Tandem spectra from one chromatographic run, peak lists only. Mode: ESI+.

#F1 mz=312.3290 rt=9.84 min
strong (>30%): 312.3256
medium (5-30%): 93.0757 98.0738 109.0978 111.1275 123.0439 123.0792 123.1189 124.1147 153.0854 171.1155 184.8810 203.1452 215.1437 233.0891 253.1447 283.1599 293.1704 294.3218 298.1120 309.9174

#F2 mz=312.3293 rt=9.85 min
strong (>30%): 312.3272
medium (5-30%): 93.0660 95.0833 107.9716 119.0846 125.0900 126.0624 126.1317 147.1163 149.1390 155.0641 167.0883 176.1111 181.0860 191.1769 211.1164 211.1367 237.1111 238.1021 266.3009 268.2630 283.2000 294.3180 306.0471
weak (<5%): 270.2520

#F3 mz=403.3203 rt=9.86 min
strong (>30%): 107.9675 123.0448 163.0914 203.0628 251.0841 263.1293 275.1194 283.2703 291.2276 295.0339 305.1634 305.1982 313.2125 316.1960 321.1988 327.1149 343.1860 347.2152 361.3165 380.7598 401.2072 401.2442 401.3295 403.3218
medium (5-30%): 135.0946 171.0451 178.0896 180.1059 191.0669 237.1571 249.1138 291.1868 331.2116 345.1984 359.1557 384.1734

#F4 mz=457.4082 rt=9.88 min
strong (>30%): 123.0402 457.4020
medium (5-30%): 107.0859 121.0667 122.0652 127.1145 133.0869 137.1400 139.1541 143.1049 149.1385 177.1289 179.1424 199.0816 221.0893 235.1269 251.1339 259.2411 265.1322 279.1581 289.2161 291.2233 321.1586 342.2159 348.1434 385.0896 389.3154 400.8510 401.2814 402.3067 403.3174 423.4070 438.4121 455.2851 455.3214 455.3895

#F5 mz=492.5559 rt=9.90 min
strong (>30%): 492.5504
medium (5-30%): 123.0499 123.0786 136.0464 152.1527 154.0564 165.0511 165.1585 193.0796 199.0657 218.9191 223.1029 235.1357 248.1272 249.1377 251.1587 259.2856 267.1216 268.2966 270.3104 277.1786 293.2064 309.1769 317.3103 349.1927 365.2109 391.2099 417.3120 417.3748 428.3226 433.2094 456.2589 462.1532 489.3967 490.3203 490.5286

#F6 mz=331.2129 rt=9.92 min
strong (>30%): 331.2080
medium (5-30%): 107.0879 119.0907 136.0536 143.0501 159.9341 168.1158 192.1792 195.0984 196.1590 219.1786 233.1155 244.9680 263.1169 263.1588 275.1943 283.2056 285.1550 287.1537 304.2138 327.9061 329.1941
weak (<5%): 196.1813 228.9679 307.2240

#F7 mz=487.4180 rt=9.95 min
strong (>30%): 94.0261 163.0727 179.1073 190.0904 193.0821 197.0851 219.1398 222.8917 249.1438 261.1539 263.0388 265.1736 269.0739 289.1375 325.1398 333.2004 366.2989 377.2627 385.2097 388.1763 399.2973 403.3083 417.2182 418.2817 418.3087 421.2544 445.3700 472.4181 484.4682 484.5387 485.2824 485.3924 485.7877 485.8579

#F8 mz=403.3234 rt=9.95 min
strong (>30%): 100.0422 133.9904 139.0668 146.0937 149.0920 179.0754 185.8799 186.0970 191.0603 199.0964 209.8390 223.0878 231.0896 237.0516 253.1337 262.1358 263.1292 265.0991 273.0946 273.1670 275.1615 279.1668 283.2587 287.1341 289.1409 291.1207 300.8242 313.1937 316.2296 317.2040 331.1898 332.1430 337.2004 343.2246 347.1967 401.2037

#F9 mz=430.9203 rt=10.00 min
strong (>30%): 90.9753 123.0402 125.0987 129.0495 156.9881 158.9627 159.0472 162.1064 176.9702 177.1106 193.1659 196.0980 226.9558 227.0900 237.1230 241.1055 247.1250 259.1357 281.3036 303.1219 309.6680 311.2847 317.2050 319.1809 333.1681 345.2422 346.1785 361.2516 365.2764 370.2995 373.1891 383.2527 416.2912 429.2054 429.2589 429.3036

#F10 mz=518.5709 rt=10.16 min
strong (>30%): 123.0430 270.3185 459.3767 515.4440 516.4471
medium (5-30%): 107.9652 110.1057 165.0906 175.9576 179.0973 181.0443 195.0953 205.0806 226.2478 229.0526 247.1350 270.2841 275.2014 279.1194 289.2130 291.1770 294.3148 295.1905 304.0130 319.1468 405.3249 406.8990 419.3707 431.3881 459.2827 461.2776 501.3579 515.4120 515.5388 516.3670 516.5526

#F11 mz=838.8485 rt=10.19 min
strong (>30%): 294.9345 362.9299 430.9152 480.5549 494.5619 495.5695 498.9078
medium (5-30%): 117.0948 122.0940 158.9638 196.0732 226.9490 274.1693 275.1621 305.1286 359.2422 361.2144 362.2096 425.4171 428.3161 431.9207 435.1686 461.2869 467.5318 492.3395 496.5686 497.4490 497.5955 506.5583 510.5610 529.4314 565.2031 571.5138 581.4199 835.4620 835.5405

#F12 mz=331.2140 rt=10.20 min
strong (>30%): 108.0810 113.0595 132.1541 134.9926 149.1265 161.0564 185.1161 197.1082 215.1344 229.1129 229.2696 229.9964 232.7393 240.2748 241.2661 257.2616 261.1484 265.1001 268.3114 268.7778 269.2675 271.1192 273.1746 274.1788 275.0991 275.1674 278.2175 286.9834 315.1452 329.1986
medium (5-30%): 263.1496 271.0897 313.2577

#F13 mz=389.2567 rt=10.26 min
strong (>30%): 387.2329 389.2510
medium (5-30%): 147.0028 152.1067 178.9698 179.1029 182.0932 191.1933 211.1279 213.1658 241.1466 242.1236 254.1080 263.1176 263.1628 273.1413 276.8253 277.1334 285.1592 305.8102 313.0996 331.1733 335.1768 345.2325 345.2981 369.3200 386.3101 387.1752 387.2886
weak (<5%): 123.1188 184.9864 193.1135 307.1901 317.1946 329.2131 333.1684

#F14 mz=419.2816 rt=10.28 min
strong (>30%): 136.0465 140.0805 158.9665 183.0661 187.0788 205.1291 211.1301 233.1084 249.1096 250.2733 265.1223 274.1124 279.1581 291.1212 291.2309 339.2654 361.2507 361.2772 371.2369 417.2515 417.2985
medium (5-30%): 131.0716 139.0694 163.0653 181.0788 191.0654 207.0979 251.1241 277.1391 287.1651 308.1665 311.1049 331.2438 348.3325 361.2194 373.8917

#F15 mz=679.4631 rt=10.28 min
strong (>30%): 389.2572 677.4555 679.4584
medium (5-30%): 111.0431 125.1051 138.0269 169.0797 203.0280 209.0703 221.1216 226.9532 230.7905 279.2238 307.2030 323.1981 328.1187 333.2036 334.2041 338.1629 340.1826 362.9240 396.2454 411.2007 445.0166 494.5570 495.2740 539.6057 541.3964 551.3361 605.3880 607.4051 609.4042 619.4041 623.3906 660.7800 677.8076

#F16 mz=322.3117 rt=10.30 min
strong (>30%): 322.3103
medium (5-30%): 123.0444 131.8495 153.1114 165.0866 177.0807 188.0241 192.0739 203.1410 219.1014 219.1250 221.8587 224.1025 225.0809 233.1544 234.1097 235.1263 236.1667 245.1574 263.1646 276.8205 303.1577 320.1703
weak (<5%): 265.8999 296.0277

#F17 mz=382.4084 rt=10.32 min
strong (>30%): 158.1516 382.4061
medium (5-30%): 47.9627 104.9812 108.0913 116.1059 121.0996 123.1164 130.1188 137.8448 153.0504 158.0896 159.1535 160.1597 172.1742 173.1255 180.1001 186.1926 191.0746 195.0624 197.0745 203.0850 215.1372 223.1539 224.1659 229.2061 248.7677 251.1286 253.1534 255.1079 256.2982 282.3157 315.1449 320.1964 350.2338 380.2347

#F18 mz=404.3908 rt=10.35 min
strong (>30%): 95.0873 104.8471 123.0396 132.9911 147.1166 150.0545 158.1103 175.0275 182.0587 191.0644 194.0860 203.0291 218.1026 233.1137 235.1359 245.1095 261.1558 261.1815 263.1312 263.1602 273.1394 277.1342 286.0378 291.1670 291.2315 303.2026 317.2060 319.1942 331.2063 331.2538 344.2087 345.2341 361.6917 387.2587 402.2887

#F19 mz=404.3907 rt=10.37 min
strong (>30%): 71.0001 122.1008 123.0859 127.0320 137.0939 150.0861 150.1251 155.0692 163.0737 191.0698 203.0999 209.0742 221.1138 222.1153 235.1343 237.1359 250.1140 251.0907 255.7896 263.1277 277.1504 291.2313 293.1349 299.0200 301.1128 317.2199 319.1015 319.2473 331.2083 332.1525 345.2431 347.2504 348.2339 361.1958 385.2395 402.4114

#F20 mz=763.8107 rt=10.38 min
strong (>30%): 382.4045 383.4082
medium (5-30%): 216.9263 226.9509 278.1785 494.5673 495.5663
weak (<5%): 115.9370 123.0439 137.0543 158.9597 166.0533 167.0525 222.0649 235.1082 245.1529 253.0657 279.0788 326.1296 336.7460 345.0878 352.9019 357.1108 359.1523 367.2351 377.2265 384.4120 385.2669 471.3360 473.2311 493.0206 510.5684 648.3080 696.0157 723.4218 761.5767

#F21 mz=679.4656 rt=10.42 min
strong (>30%): 679.4586
medium (5-30%): 106.9502 118.0940 126.1114 142.1354 147.1017 157.1229 181.1168 187.0466 205.1411 226.9480 235.1327 237.1477 263.1401 263.1692 270.0783 280.8966 283.1896 297.1946 303.2849 311.1514 378.4172 456.3881 467.2984 485.3809 494.5823 501.1935 522.4635 525.4111 543.3308 565.5009 566.3153 661.4396 675.9557 676.7899 677.4406

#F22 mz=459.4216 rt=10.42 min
strong (>30%): 105.9543 123.0417 149.0959 154.0645 189.0417 189.0828 191.0756 193.0799 193.1217 220.1526 245.1153 247.1227 249.0946 256.1648 307.1794 309.1675 316.1850 317.2061 319.1431 321.1273 323.1060 331.2032 369.1324 372.2440 400.2467 403.2501 415.2727 417.2192 428.3365 440.3278 443.2051 445.2572 457.2452 457.2619 457.3377 459.4174

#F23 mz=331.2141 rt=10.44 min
strong (>30%): 124.0749 128.9595 134.0927 153.0092 165.1057 167.1374 184.1350 185.1167 189.1599 205.1217 212.1098 215.0330 227.7540 229.1016 233.1136 252.7651 263.1666 273.1360 289.1699 301.1543 309.2802 328.3043 329.1920
medium (5-30%): 61.9116 263.8224

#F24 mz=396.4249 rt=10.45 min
strong (>30%): 98.1133 105.0713 109.0706 111.0665 123.0820 123.1182 125.1079 139.0350 144.1394 147.1141 159.1606 172.1681 175.1073 178.9887 180.9889 186.1906 191.0644 200.2030 209.0860 215.1264 228.2258 241.0567 255.0962 256.2737 260.1403 277.1405 278.2815 284.2956 285.2960 287.1394 312.3294 331.2065 356.2201 375.2423 394.2112 396.4193

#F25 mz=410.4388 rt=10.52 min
strong (>30%): 107.0844 158.1543 289.1804 407.2301 408.2537 410.4365
medium (5-30%): 123.0463 133.1037 165.0932 166.0510 175.1461 189.0232 191.1829 195.0968 207.1708 221.1230 229.1621 231.1308 235.1269 237.1148 249.1364 251.1352 269.1381 270.1185 275.1531 279.1575 307.2015 323.1895 343.2244 352.3581 371.1501 389.2743 391.1772 391.3150 392.3157 394.0759

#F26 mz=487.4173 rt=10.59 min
strong (>30%): 158.9654 247.1611 331.1974 371.2197 429.3315 471.3224 485.2747 485.3911
medium (5-30%): 96.0912 137.1291 151.0384 163.1472 164.0841 165.0876 210.0420 212.9771 249.1765 275.1953 279.1982 299.1745 320.1935 331.2637 333.2085 345.1687 347.2054 353.1459 353.1945 361.3050 367.3033 375.3227 385.3133 418.3724 419.2711 477.0564 484.3744 485.3201

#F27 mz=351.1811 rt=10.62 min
strong (>30%): 93.0719 121.0672 121.1001 123.0594 125.0990 137.0566 147.0417 151.1487 151.8616 163.0763 163.1475 173.0581 177.0861 179.0872 179.1192 193.0835 206.0919 221.1109 228.1746 235.1205 235.1637 245.1156 263.2085 266.2850 277.1405 283.2137 287.1562 293.1334 293.1604 295.1060 295.1505 298.0056 321.1777 323.1497 349.1371 349.1814

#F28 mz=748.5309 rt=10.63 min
strong (>30%): 226.9495 251.0891 295.1191 320.1466 430.9169 494.5680 495.5689 709.3873 745.5369 745.5903 746.8523
medium (5-30%): 158.9625 165.1182 215.1463 267.0902 269.0995 291.2307 295.1636 335.1840 390.2907 405.0188 441.3267 447.3218 450.2776 467.5343 503.4821 526.1688 682.4969 687.4688 688.5194 710.3806 711.3743 744.9863 745.4100 746.5855 746.6243

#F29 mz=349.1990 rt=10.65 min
strong (>30%): 109.1035 121.0997 125.0185 147.0726 163.1469 179.1053 193.0856 201.1243 207.1355 219.1318 249.1509 273.1943 276.1233 281.2033 283.1525 303.1980 347.1749 347.2001 347.2524
medium (5-30%): 123.0480 123.1164 137.1354 178.9855 181.1247 192.9750 219.1612 221.1161 235.1228 249.1195 261.1773 291.1507 293.1373 293.1628 346.2931 347.3124 347.3383

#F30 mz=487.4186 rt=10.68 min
strong (>30%): 485.3600 487.4143
medium (5-30%): 81.0113 93.1061 100.9104 103.0125 112.1218 148.1098 158.9653 162.9385 171.1463 193.0855 205.0838 207.1383 216.9203 217.0566 236.1309 237.1075 275.1518 277.1461 375.2139 401.2936 417.2117 427.3192 427.3496 429.2586 431.2702 432.3450 484.5080 485.3101 485.4009 485.7980

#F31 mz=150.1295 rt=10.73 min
strong (>30%): 106.0792 118.0485 120.0812 121.0745 131.0742 133.0763 134.0961 135.0982 135.1199 136.0929
medium (5-30%): 150.1273

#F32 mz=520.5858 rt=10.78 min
strong (>30%): 95.0478 111.0387 159.1042 193.0876 217.0792 221.0797 254.2970 257.1487 263.1219 263.1807 270.3154 279.1866 281.0920 282.3314 289.2151 333.2755 345.2000 390.3083 391.2092 410.4380 417.3295 417.3661 460.3273 461.2259 461.2843 474.3101 517.3011 517.3540 517.3656 517.3840 517.4205 518.2684 518.3173 518.3743 518.4280 518.8368

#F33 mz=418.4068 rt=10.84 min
strong (>30%): 113.0957 122.1051 125.0945 141.0556 142.0624 146.9836 155.0691 159.0801 165.0851 171.0609 187.0822 193.0860 214.1260 231.1000 253.1415 261.1168 262.0471 263.1580 265.0844 276.1636 279.1218 279.1651 291.1258 293.1375 303.1606 303.1883 305.1360 319.1510 345.0801 349.1963 359.2623 360.2014 362.2289 384.2203 403.3059 416.3528

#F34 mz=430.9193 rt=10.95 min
strong (>30%): 158.9646 226.9514
medium (5-30%): 123.0409 133.0842 139.1101 140.1096 165.0905 195.0987 205.0818 221.1021 252.2085 275.1298 277.1419 333.1219 337.2175 361.2309 373.2760 377.2755 395.3765 397.2189 428.3112 429.1730 429.2624 429.2974 429.3336
weak (<5%): 161.0115 217.0780 217.1219 256.1304 276.1541 291.1567 293.1479 365.2757 369.2864 371.3206 428.3485

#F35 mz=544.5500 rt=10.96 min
strong (>30%): 121.0673 123.0440 165.0495 179.1060 181.1146 218.9175 223.0567 235.1318 279.1588 319.1799 331.1994 347.1320 373.2133 382.9695 392.2207 399.2723 405.3402 431.3700 445.3172 459.4345 472.3523 475.3790 477.2877 485.4754 486.3792 487.4156 494.3034 526.4258 541.4356 541.4958 541.5986 541.8469 542.3956 544.5456

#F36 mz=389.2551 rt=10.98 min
strong (>30%): 389.2507
medium (5-30%): 107.9634 138.0577 159.0073 178.9876 182.8973 188.9873 193.0861 194.1162 201.0881 213.0731 233.0861 236.1407 248.1410 252.0850 253.1004 265.0937 271.1460 277.1400 279.1536 289.1053 317.2104 317.3935 319.1476 320.1546 321.0919 331.1841 333.2196 347.2279 354.1717 364.2280 372.2215 373.2436 375.2188 386.2987 387.2358

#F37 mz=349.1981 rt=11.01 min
strong (>30%): 120.0532 123.0461 123.1168 135.1017 153.0460 179.0565 180.1008 191.9567 204.1393 207.0731 235.0960 235.1387 237.1466 244.1598 263.1697 275.1593 277.1438 281.1107 289.2172 291.1548 291.1939 292.1967 305.1962 347.2044 347.2503 347.3135
medium (5-30%): 145.0453 195.0603 217.0426 219.0912 223.1725 251.1159 253.0974 301.0403 331.1920 337.9450

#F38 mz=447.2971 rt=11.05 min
strong (>30%): 223.0911 445.2761 445.3275 445.3627
medium (5-30%): 106.9602 121.0994 127.0739 129.0921 158.9617 178.9887 179.0652 207.0978 235.1293 255.1520 263.1312 293.1367 303.1176 309.1385 311.1083 318.1726 319.2776 335.8427 337.1643 347.1866 347.2894 359.2799 387.1896 387.2733 390.2225 399.2223 401.2469 402.1904 403.3343 429.2721 439.1495 445.4080

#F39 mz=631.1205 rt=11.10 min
strong (>30%): 226.9526 629.5479
medium (5-30%): 139.0769 149.0975 158.9660 175.0323 227.9556 235.1291 268.1291 277.1786 307.1365 333.2554 361.2858 362.9183 389.2847 445.2863 445.3329 447.1407 459.4235 496.3264 501.4422 516.4485 541.5269 545.5275 569.4897 611.5424 627.5421 628.3636 628.4348 628.4950 628.5485 628.5855 629.2953 629.3455 629.4133 629.4725

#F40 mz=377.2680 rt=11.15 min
strong (>30%): 97.0633 107.9695 123.0394 124.1191 126.0244 133.0230 153.0853 160.1160 165.0877 177.0897 179.0658 193.0777 245.1590 249.1798 251.0842 289.2501 293.1669 303.1675 313.2372 318.2195 319.1906 319.2314 331.2184 333.1905 347.8323 360.2165 375.1852 375.2393 377.2660
medium (5-30%): 135.0854 143.0435 178.9033 191.1082 263.1631 275.1261 305.1252

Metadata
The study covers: Acropora, Porites
Mass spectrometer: maXis
Study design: Coral holobionts on remote reef islands were sampled along transects across the interface with competing algae or other corals. Samples A to E run from coral, through the interaction zone, into the competitor. The study tests how self versus non-self interactions change the coral metabolome.
Transect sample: C
Material: coral or algae tissue disc
Setting: Malden island
Extract: 70% methanol
Method: maXis qTOF positive mode
Project: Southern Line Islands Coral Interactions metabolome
